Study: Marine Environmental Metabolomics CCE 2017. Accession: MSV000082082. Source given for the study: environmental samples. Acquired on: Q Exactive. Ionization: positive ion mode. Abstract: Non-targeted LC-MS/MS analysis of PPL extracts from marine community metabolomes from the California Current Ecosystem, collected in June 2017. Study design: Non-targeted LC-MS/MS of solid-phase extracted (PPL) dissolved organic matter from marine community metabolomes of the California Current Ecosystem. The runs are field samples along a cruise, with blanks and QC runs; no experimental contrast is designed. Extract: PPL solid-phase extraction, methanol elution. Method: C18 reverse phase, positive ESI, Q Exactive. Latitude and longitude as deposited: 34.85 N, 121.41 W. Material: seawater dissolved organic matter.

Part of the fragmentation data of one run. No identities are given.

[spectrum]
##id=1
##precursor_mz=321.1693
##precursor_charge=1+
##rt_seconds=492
m/z Abundance
107.0857 0.192
119.0856 0.214
133.1016 0.207
135.0806 0.160
145.1010 0.196
157.1016 0.202
159.0804 0.208
159.1176 0.216
161.0960 0.202
171.1168 0.203
173.0965 0.187
173.1321 0.206
187.1122 0.182
187.1482 0.251
197.1329 0.170
201.1277 0.222
215.1075 0.178
215.1435 0.265
229.1234 0.223
229.1594 0.196
243.1380 0.330
257.1536 0.295
261.1487 0.332
275.1640 0.410
285.1487 0.197
303.1589 0.520
303.1945 0.169
321.1690 1.000

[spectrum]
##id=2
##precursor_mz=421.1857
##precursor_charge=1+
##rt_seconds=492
m/z Abundance
93.0701 0.126
95.0857 0.105
107.0854 0.115
109.0648 0.055
133.1010 0.137
145.1017 0.119
147.0805 0.060
157.1014 0.109
161.0961 0.097
173.1322 0.062
211.1121 0.096
215.1073 0.056
217.1228 0.061
269.1528 0.055
297.1474 0.098
297.1829 0.107
307.1682 0.091
325.1420 0.126
325.1801 0.094
339.1960 0.058
343.1554 0.083
343.1907 0.057
357.2068 0.060
385.1635 0.109
389.1568 0.056
389.1984 0.108
403.2124 0.142
421.1825 1.000

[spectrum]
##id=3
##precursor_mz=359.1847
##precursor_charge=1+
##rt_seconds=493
m/z Abundance
93.0696 0.084
105.0701 0.051
107.0856 0.059
119.0860 0.122
133.1013 0.099
145.1008 0.080
157.1016 0.127
159.1176 0.095
171.1172 0.058
185.1334 0.095
199.1117 0.091
209.1326 0.054
211.1484 0.051
213.1266 0.056
239.1072 0.057
253.1588 0.089
257.1172 0.056
267.1371 0.090
281.1525 0.093
295.1320 0.094
295.1695 0.101
299.1644 0.088
313.1435 0.090
313.1799 0.159
327.1570 0.084
341.1371 0.105
341.1754 0.231
359.1860 1.000

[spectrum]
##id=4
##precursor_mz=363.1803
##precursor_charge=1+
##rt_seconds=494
m/z Abundance
107.0859 0.160
119.0857 0.181
135.0808 0.192
145.1017 0.189
157.1013 0.176
171.1172 0.177
173.0963 0.164
183.1168 0.179
197.1325 0.214
225.1282 0.195
239.1436 0.159
243.1384 0.229
253.1590 0.158
257.1537 0.273
267.1379 0.196
271.1322 0.172
271.1682 0.212
285.1488 0.345
285.1851 0.171
299.1639 0.396
303.1593 0.189
313.1428 0.167
317.1745 0.481
327.1584 0.299
331.1534 0.236
345.1699 0.509
345.2072 0.207
363.1794 1.000

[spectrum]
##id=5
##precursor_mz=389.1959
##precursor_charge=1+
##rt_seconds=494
m/z Abundance
95.0492 0.054
105.0701 0.093
107.0858 0.094
121.1015 0.094
159.1168 0.051
171.1173 0.083
185.1320 0.074
189.0916 0.091
195.1170 0.085
209.1324 0.076
223.1483 0.053
237.1275 0.050
241.1215 0.079
243.1370 0.051
269.1537 0.093
283.1687 0.091
311.1635 0.110
325.1797 0.130
329.1378 0.087
329.1755 0.089
343.1553 0.066
343.1895 0.155
353.1745 0.110
353.2086 0.055
357.1338 0.096
357.1700 0.099
371.1854 0.246
389.1958 1.000

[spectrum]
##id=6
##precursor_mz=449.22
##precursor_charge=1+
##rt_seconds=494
m/z Abundance
93.0702 0.441
95.0494 0.441
95.0855 0.674
107.0861 0.892
119.0861 0.964
121.1012 0.498
123.0809 0.499
133.1018 0.957
135.0808 0.413
145.1017 0.473
161.0967 0.424
173.0966 0.405
173.1337 0.432
185.1331 0.421
187.1119 0.425
201.0915 0.428
203.1074 0.413
255.1386 0.461
283.1693 0.464
311.1660 0.439
325.1818 0.429
353.1754 0.492
371.1863 0.536
385.2011 0.428
417.1478 0.518
417.1942 1.000
431.2078 0.974
447.3475 0.913

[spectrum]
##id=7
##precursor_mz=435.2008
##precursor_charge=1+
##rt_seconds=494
m/z Abundance
93.0699 0.089
95.0493 0.082
119.0857 0.088
121.1014 0.166
123.0805 0.081
133.1011 0.073
147.0807 0.135
147.1169 0.080
149.0964 0.073
159.1170 0.074
161.0966 0.152
171.1168 0.200
177.0907 0.078
195.1175 0.075
203.1070 0.085
211.1124 0.073
225.1274 0.158
227.1077 0.073
241.1227 0.073
255.1384 0.134
269.1532 0.087
311.1629 0.073
339.1594 0.088
353.2122 0.081
399.1797 0.082
403.1736 0.208
417.1907 0.165
435.2064 1.000

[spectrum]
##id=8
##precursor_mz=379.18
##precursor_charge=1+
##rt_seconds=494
m/z Abundance
107.0856 0.612
109.0650 0.677
133.1014 0.547
145.1013 0.692
149.0963 0.778
157.1018 0.765
171.1165 0.885
199.1123 0.742
213.1270 0.931
241.1226 0.788
255.1376 0.569
259.1335 0.555
269.1537 0.636
273.1487 0.621
283.1324 0.549
283.1696 0.658
287.1644 0.689
301.1430 0.926
301.1800 0.725
315.1580 0.911
315.1955 0.611
329.1752 0.669
333.1689 0.579
343.1533 0.587
343.1908 0.871
347.1474 0.665
361.1638 1.000
361.2016 0.917

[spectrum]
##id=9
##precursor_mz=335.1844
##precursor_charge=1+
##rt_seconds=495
m/z Abundance
107.0857 0.121
119.0851 0.129
121.1012 0.149
133.1013 0.118
157.1017 0.120
159.1171 0.164
171.1166 0.140
173.0960 0.110
173.1325 0.110
187.1111 0.142
201.1277 0.118
215.1064 0.168
215.1434 0.104
229.1222 0.128
243.1377 0.127
257.1532 0.170
261.1475 0.105
271.1694 0.229
275.1271 0.116
275.1603 0.125
289.1432 0.114
289.1797 0.271
299.1631 0.147
303.1228 0.110
303.1588 0.317
317.1377 0.105
317.1743 0.301
335.1838 1.000

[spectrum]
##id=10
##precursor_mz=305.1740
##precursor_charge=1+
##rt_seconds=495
m/z Abundance
93.0700 0.114
107.0857 0.125
109.0649 0.125
119.0857 0.164
123.0804 0.145
133.1013 0.131
135.0806 0.128
143.0857 0.117
145.1012 0.137
157.1012 0.212
159.1169 0.196
171.1170 0.176
185.0966 0.142
185.1319 0.149
189.1271 0.220
199.1117 0.135
199.1476 0.195
203.1070 0.133
217.1589 0.130
227.1074 0.143
227.1425 0.162
241.1590 0.136
245.1162 0.155
245.1525 0.194
259.1689 0.278
269.1540 0.148
287.1640 0.478
305.1740 1.000

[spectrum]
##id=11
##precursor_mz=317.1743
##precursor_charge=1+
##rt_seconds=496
m/z Abundance
93.0701 0.127
95.0856 0.122
157.1015 0.193
159.1167 0.133
161.0961 0.183
171.1169 0.182
183.1168 0.220
187.1122 0.144
197.0962 0.135
197.1322 0.170
201.0908 0.122
201.1272 0.140
211.1118 0.141
211.1481 0.157
213.1271 0.130
215.1066 0.133
225.1277 0.128
225.1633 0.118
229.1229 0.135
239.1439 0.142
243.1381 0.155
253.1588 0.175
257.1164 0.128
257.1540 0.222
271.1693 0.408
299.1270 0.120
299.1639 0.463
317.1742 1.000

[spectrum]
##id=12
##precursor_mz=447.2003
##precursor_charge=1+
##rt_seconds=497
m/z Abundance
93.0700 0.072
95.0856 0.111
105.0698 0.069
109.0651 0.067
119.0854 0.126
121.1015 0.070
133.1014 0.069
135.0805 0.058
145.1011 0.066
157.1010 0.101
173.0965 0.066
177.0907 0.054
183.1177 0.056
195.1164 0.061
201.1275 0.139
209.1332 0.054
223.1488 0.058
237.0023 0.117
327.1583 0.057
369.1675 0.118
369.2086 0.058
371.1845 0.061
383.2231 0.057
415.1732 0.164
424.0569 0.125
429.1882 0.174
429.2357 0.068
447.2058 1.000
